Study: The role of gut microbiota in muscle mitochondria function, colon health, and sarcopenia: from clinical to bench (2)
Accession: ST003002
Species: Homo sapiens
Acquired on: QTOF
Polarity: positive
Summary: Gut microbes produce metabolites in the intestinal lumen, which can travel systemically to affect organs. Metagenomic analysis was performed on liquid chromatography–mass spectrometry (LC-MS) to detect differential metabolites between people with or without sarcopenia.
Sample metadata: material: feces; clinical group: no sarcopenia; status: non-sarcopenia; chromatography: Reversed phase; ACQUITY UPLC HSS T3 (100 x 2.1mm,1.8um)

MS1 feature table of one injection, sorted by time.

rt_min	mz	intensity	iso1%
7.52	364.268	3.0e2	-
7.53	319.225	2.8e2	-
7.55	415.281	5.3e2	-
7.55	358.285	5.0e2	-
7.55	375.289	4.8e2	-
7.56	407.301	3.8e2	-
7.57	789.466	3.5e2	-
7.57	416.215	3.3e2	-
7.58	421.317	8.1e2	-
7.58	768.536	7.9e2	-
7.58	474.227	4.4e2	-
7.58	434.312	3.2e2	-
7.61	309.205	3.5e2	-
7.61	346.258	3.5e2	-
7.62	311.221	4.2e2	-
7.64	690.564	3.3e2	-
7.65	498.243	1.2e3	24
7.65	309.257	9.5e2	-
7.65	882.502	6.1e2	-
7.65	337.251	4.4e2	-
7.66	861.498	4.3e2	-
7.66	514.217	3.6e2	-
7.66	362.266	6.6e2	-
7.67	322.274	9.0e2	-
7.69	478.373	5.7e2	-
7.69	431.323	4.4e2	-
7.69	351.215	4.1e2	-
7.70	827.468	1.1e3	-
7.71	480.212	3.8e2	-
7.71	714.492	9.9e2	-
7.71	295.117	6.8e2	-
7.71	515.274	2.7e2	-
7.72	846.440	8.4e2	47
7.72	107.086	7.2e2	-
7.73	91.055	1.3e3	-
7.73	473.264	1.1e3	30
7.73	446.253	8.9e2	-
7.73	397.200	4.9e2	-
7.73	77.039	3.4e2	-
7.74	751.436	8.8e2	-
7.75	240.986	2.8e2	-
7.75	338.238	2.7e2	-
7.76	374.317	5.5e2	-
7.76	420.341	2.9e2	-
7.76	716.507	5.2e2	-
7.76	490.351	4.8e2	-
7.79	367.245	1.3e3	-
7.79	406.295	8.1e2	-
7.79	411.250	6.9e2	-
7.79	328.248	5.9e2	-
7.79	365.353	4.1e2	-
7.80	291.194	9.0e2	-
7.81	346.259	4.9e2	-
7.81	80.948	3.3e2	-
7.82	335.219	8.3e2	-
7.82	272.295	2.9e2	-
7.83	351.214	7.1e2	-
7.83	251.201	6.4e2	-
7.83	422.326	6.0e2	-
7.83	163.133	5.7e2	-
7.83	282.279	3.1e2	-
7.84	353.201	5.1e2	-
7.85	446.325	5.2e2	-
7.85	376.246	5.0e2	-
7.85	517.349	2.7e2	-
7.86	480.213	6.3e2	-
7.86	354.264	5.7e2	-
7.86	229.141	3.2e2	-
7.86	81.070	3.0e2	-
7.86	286.237	2.3e2	-
7.86	304.300	6.5e2	-
7.86	95.086	2.7e2	-
7.86	282.250	2.3e2	-
7.88	333.203	7.7e2	-
7.88	349.199	3.3e2	-
7.89	396.311	5.8e2	-
7.89	537.285	4.1e2	-
7.89	327.253	3.5e2	-
7.90	309.205	6.5e2	-
7.90	338.967	5.9e2	-
7.90	346.331	4.4e2	-
7.90	360.249	6.7e2	-
7.90	338.269	4.3e2	-
7.91	339.251	8.5e2	-
7.91	517.385	6.1e2	-
7.92	321.240	7.4e2	-
7.93	209.154	1.2e3	-
7.95	453.167	1.2e3	-
7.95	119.086	1.1e3	-
7.95	851.395	5.2e2	-
7.99	462.259	4.8e2	-
7.99	513.317	3.2e2	-
8.00	442.352	1.2e3	32
8.00	349.199	2.8e2	-
8.00	89.060	2.7e2	-
8.01	452.276	4.3e2	-
8.02	411.357	3.3e2	-
8.03	397.256	4.6e2	-
8.05	386.326	4.6e2	-
8.05	529.889	4.5e2	-
